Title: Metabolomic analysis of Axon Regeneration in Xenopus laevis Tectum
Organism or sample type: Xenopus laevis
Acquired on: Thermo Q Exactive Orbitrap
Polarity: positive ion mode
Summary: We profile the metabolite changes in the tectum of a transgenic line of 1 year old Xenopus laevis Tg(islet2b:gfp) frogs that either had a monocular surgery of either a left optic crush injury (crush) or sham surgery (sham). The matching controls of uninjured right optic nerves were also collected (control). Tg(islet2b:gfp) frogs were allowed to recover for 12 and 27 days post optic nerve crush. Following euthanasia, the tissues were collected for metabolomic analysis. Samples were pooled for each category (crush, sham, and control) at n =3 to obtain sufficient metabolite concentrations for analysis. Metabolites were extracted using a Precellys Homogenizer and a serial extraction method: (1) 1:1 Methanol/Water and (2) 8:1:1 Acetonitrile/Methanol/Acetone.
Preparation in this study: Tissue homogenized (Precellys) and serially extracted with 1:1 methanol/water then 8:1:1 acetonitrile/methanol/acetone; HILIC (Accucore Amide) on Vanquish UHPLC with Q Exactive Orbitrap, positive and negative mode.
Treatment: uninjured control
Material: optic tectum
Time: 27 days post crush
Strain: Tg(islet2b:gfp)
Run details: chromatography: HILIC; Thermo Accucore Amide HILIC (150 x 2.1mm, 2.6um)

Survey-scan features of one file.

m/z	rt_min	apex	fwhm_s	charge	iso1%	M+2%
324.150	0.92	7.4e5	4	-	-	-
489.338	0.92	7.2e5	4	-	-	-
205.074	0.92	7.2e5	6	-	-	-
280.299	0.92	7.2e5	6	-	-	-
465.260	0.92	7.2e5	4	-	-	-
186.185	0.92	7.1e5	4	-	-	-
421.231	0.92	7.1e5	4	-	-	-
444.307	0.92	7.0e5	4	-	-	-
479.358	0.92	7.0e5	4	-	-	-
563.354	0.92	7.0e5	4	-	-	-
505.312	0.92	6.9e5	4	-	-	-
572.435	0.92	6.8e5	4	-	-	-
153.138	0.92	6.8e5	4	-	-	-
526.357	0.92	6.8e5	4	-	-	-
121.974	0.92	6.8e5	4	-	-	-
499.221	0.92	6.7e5	4	-	-	-
452.393	0.92	6.5e5	4	1	9	-
721.504	0.92	6.5e5	4	1	62	-
301.074	0.92	6.5e5	4	-	-	-
114.128	0.92	6.5e5	7	-	-	-
449.347	0.92	6.5e5	4	1	41	-
208.117	0.92	6.5e5	4	-	-	-
221.074	0.92	6.5e5	4	-	-	-
289.140	0.92	6.5e5	4	-	-	-
376.258	0.92	6.4e5	4	-	-	-
405.260	0.92	6.4e5	4	-	-	-
233.078	0.92	6.3e5	4	-	-	-
331.208	0.92	6.3e5	4	-	-	-
272.294	0.92	6.3e5	5	-	-	-
338.260	0.92	6.2e5	4	-	-	-
540.445	0.92	6.2e5	4	-	-	-
422.383	0.92	6.2e5	4	-	-	-
625.390	0.92	6.1e5	4	-	-	-
121.016	0.92	6.1e5	13	-	-	-
254.283	0.92	6.1e5	8	-	-	-
658.508	0.92	6.1e5	4	-	-	-
242.247	0.92	6.0e5	5	-	-	-
615.325	0.92	6.0e5	4	-	-	-
214.216	0.92	6.0e5	7	-	-	-
281.110	0.92	6.0e5	4	-	-	-
374.341	0.92	5.9e5	4	-	-	-
408.367	0.92	5.9e5	4	-	-	-
763.378	0.92	5.9e5	4	-	-	-
417.260	0.92	5.9e5	5	-	-	-
270.315	0.92	5.8e5	4	-	-	-
202.180	0.92	5.7e5	5	-	-	-
371.091	0.92	5.7e5	5	-	-	-
265.078	0.92	5.6e5	4	-	-	-
312.361	0.92	5.5e5	7	-	-	-
283.125	0.92	5.4e5	4	-	-	-
144.138	0.92	5.3e5	7	-	-	-
496.419	0.92	5.3e5	4	-	-	-
182.190	0.92	5.3e5	4	-	-	-
946.774	0.92	5.3e5	4	1	90	-
584.471	0.92	5.3e5	4	-	-	-
387.249	0.92	5.3e5	4	-	-	-
294.278	0.92	5.3e5	6	-	-	-
400.304	0.92	5.3e5	4	-	-	-
466.409	0.92	5.2e5	4	-	-	-
299.305	0.92	5.2e5	5	-	-	-
228.232	0.92	5.2e5	4	-	-	-
316.320	0.92	5.0e5	5	-	-	-
621.396	0.92	5.0e5	5	-	-	-
263.120	0.92	5.0e5	4	-	-	-
729.416	0.92	5.0e5	4	-	-	-
698.533	0.92	4.9e5	4	-	-	-
561.396	0.92	4.9e5	4	1	9	-
659.351	0.92	4.8e5	4	-	-	-
549.338	0.92	4.8e5	6	-	-	-
339.152	0.92	4.8e5	4	-	-	-
547.380	0.92	4.8e5	4	-	-	-
481.260	0.92	4.8e5	4	-	-	-
196.205	0.92	4.7e5	4	-	-	-
200.200	0.92	4.7e5	4	-	-	-
439.221	0.92	4.7e5	4	-	-	-
195.122	0.92	4.6e5	4	-	-	-
510.435	0.92	4.6e5	4	-	-	-
685.433	0.92	4.6e5	5	-	-	-
580.330	0.92	4.6e5	4	-	-	-
401.265	0.92	4.6e5	5	-	-	-
285.289	0.92	4.5e5	4	-	-	-
425.286	0.92	4.4e5	5	-	-	-
71.082	0.92	4.4e5	4	-	-	-
533.364	0.92	4.3e5	5	-	-	-
434.265	0.92	4.3e5	4	-	-	-
213.138	0.92	4.3e5	4	-	-	-
457.348	0.92	4.2e5	4	-	-	-
271.274	0.92	4.2e5	4	-	-	-
277.082	0.92	4.2e5	4	-	-	-
545.244	0.92	4.2e5	4	-	-	-
258.278	0.92	4.2e5	4	-	-	-
577.370	0.92	4.2e5	4	-	-	-
616.461	0.92	4.1e5	4	-	-	-
296.242	0.92	4.0e5	4	-	-	-
243.094	0.92	4.0e5	4	-	-	-
752.513	0.92	3.9e5	4	-	-	-
608.383	0.92	3.9e5	4	-	-	-
644.492	0.92	3.8e5	4	-	-	-
635.411	0.92	3.8e5	4	-	-	-
541.261	0.92	3.8e5	6	-	-	-
308.242	0.92	3.7e5	4	-	-	-
250.118	0.92	3.7e5	4	-	-	-
355.281	0.92	3.6e5	8	-	-	-
473.250	0.92	3.6e5	6	-	-	-
619.437	0.92	3.6e5	5	-	-	-
297.105	0.92	3.5e5	5	-	-	-
568.440	0.92	3.5e5	4	-	-	-
703.378	0.92	3.5e5	5	-	-	-
669.416	0.92	3.4e5	4	-	-	-
342.101	0.92	3.4e5	4	-	-	-
328.320	0.92	3.4e5	5	-	-	-
501.374	0.92	3.4e5	5	-	-	-
786.474	0.92	3.4e5	4	-	-	-
457.302	0.92	3.4e5	4	-	-	-
327.072	0.92	3.4e5	4	-	-	-
140.068	0.92	3.3e5	7	-	-	-
313.082	0.92	3.3e5	8	-	-	-
240.966	0.92	3.3e5	6	-	-	-
480.388	0.92	3.3e5	5	-	-	-
303.140	0.92	3.3e5	8	-	-	-
477.342	0.92	3.2e5	6	-	-	-
239.148	0.92	3.2e5	4	-	-	-
524.414	0.92	3.2e5	4	-	-	-
326.253	0.92	3.1e5	5	-	-	-
367.103	0.92	3.0e5	3	-	-	-
531.312	0.92	3.0e5	5	-	-	-
516.294	0.92	3.0e5	4	-	-	-
545.328	0.92	3.0e5	9	-	-	-
308.027	0.92	2.9e5	4	-	-	-
368.288	0.92	2.9e5	5	-	-	-
461.347	0.92	2.9e5	4	-	-	-
389.250	0.92	2.9e5	7	-	-	-
585.286	0.92	2.8e5	6	-	-	-
328.232	0.92	2.8e5	7	-	-	-
280.190	0.92	2.8e5	8	-	-	-
240.180	0.92	2.7e5	6	-	-	-
548.299	0.92	2.7e5	8	-	-	-
413.322	0.92	2.7e5	7	-	-	-
554.461	0.92	2.7e5	4	-	-	-
376.356	0.92	2.7e5	5	-	-	-
527.310	0.92	2.7e5	5	-	-	-
165.048	0.92	2.6e5	4	-	-	-
587.273	1.01	5.8e5	6	-	-	-
87.092	1.01	5.3e5	4	-	-	-
95.061	1.01	4.5e5	8	-	-	-
533.343	1.01	3.5e5	6	-	-	-
685.390	1.01	3.1e5	6	-	-	-
497.234	1.01	2.6e5	6	-	-	-
591.406	1.01	2.1e5	6	-	-	-
88.112	1.02	1.0e6	7	-	-	-
217.104	1.04	1.9e6	4	1	10	-
453.166	1.04	1.8e6	5	1	28	-
220.090	1.04	1.7e6	5	-	-	-
398.240	1.04	1.7e6	5	1	21	-
443.333	1.04	1.6e6	5	1	18	11
305.156	1.04	1.6e6	5	1	17	-
432.237	1.04	1.6e6	5	-	-	-
318.291	1.04	1.6e6	5	1	21	29
179.063	1.04	1.6e6	5	-	-	-
273.166	1.04	1.5e6	4	1	15	-
233.200	1.04	1.4e6	5	1	14	-
353.144	1.04	1.3e6	5	1	24	-
268.211	1.04	1.3e6	5	-	-	-
300.201	1.04	1.3e6	5	1	12	-
399.249	1.04	1.2e6	5	1	23	-
349.182	1.04	1.2e6	4	1	16	-
173.107	1.04	1.2e6	5	-	-	-
415.301	1.04	1.2e6	5	-	-	-
263.088	1.04	1.2e6	5	1	21	-
346.309	1.04	1.0e6	5	1	30	-
321.130	1.04	1.0e6	5	-	-	-
219.094	1.04	1.0e6	5	-	-	-
399.307	1.04	1.0e6	5	1	16	-
144.982	1.04	1.0e6	4	-	-	-
365.156	1.04	9.8e5	5	-	-	-
134.079	1.04	8.6e5	4	-	-	-
437.192	1.04	8.6e5	4	1	28	-
296.294	1.04	8.2e5	5	1	25	-
118.086	1.04	8.2e5	4	-	-	-
503.333	1.04	8.2e5	5	1	22	-
366.320	1.04	8.1e5	5	-	-	-
125.107	1.04	8.0e5	5	-	-	-
228.268	1.04	7.9e5	5	-	-	-
401.286	1.04	7.8e5	5	-	-	-
318.278	1.04	7.7e5	5	1	20	-
371.275	1.04	7.5e5	5	-	-	-
414.214	1.04	7.4e5	5	-	-	-
493.312	1.04	7.2e5	5	-	-	-
553.312	1.04	6.9e5	6	-	-	-
277.104	1.04	6.8e5	5	-	-	-
445.312	1.04	6.8e5	5	-	-	-
547.359	1.04	6.7e5	6	-	-	-
312.289	1.04	6.6e5	5	-	-	-
409.182	1.04	6.6e5	5	-	-	-
393.208	1.04	6.3e5	5	1	21	-
132.003	1.04	6.3e5	4	-	-	-
348.325	1.04	6.3e5	5	-	-	-
337.145	1.04	6.2e5	4	-	-	-
385.291	1.04	6.1e5	5	-	-	-
631.299	1.04	6.0e5	5	1	28	42
